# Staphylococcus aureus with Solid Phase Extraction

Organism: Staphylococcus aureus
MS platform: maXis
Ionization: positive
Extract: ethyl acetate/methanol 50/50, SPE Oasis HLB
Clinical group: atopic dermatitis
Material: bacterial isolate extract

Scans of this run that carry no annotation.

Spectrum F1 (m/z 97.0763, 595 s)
97.0759, 100

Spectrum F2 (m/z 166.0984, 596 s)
166.1003, 100; 148.0873, 24; 125.0846, 14; 149.0778, 13; 124.0936, 12
125.0718, 11

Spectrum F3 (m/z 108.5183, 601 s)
87.0055, 100; 97.0301, 91; 99.9545, 75; 90.9522, 59; 106.9598, 55
99.9331, 52

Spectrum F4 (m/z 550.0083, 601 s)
526.9928, 100; 133.9707, 72; 115.9600, 67; 527.5033, 39; 202.9577, 30
229.9241, 28; 131.9742, 26; 321.9365, 23; 508.9798, 23; 149.9893, 22
151.9766, 22; 527.9777, 21; 117.9612, 19; 339.9353, 19
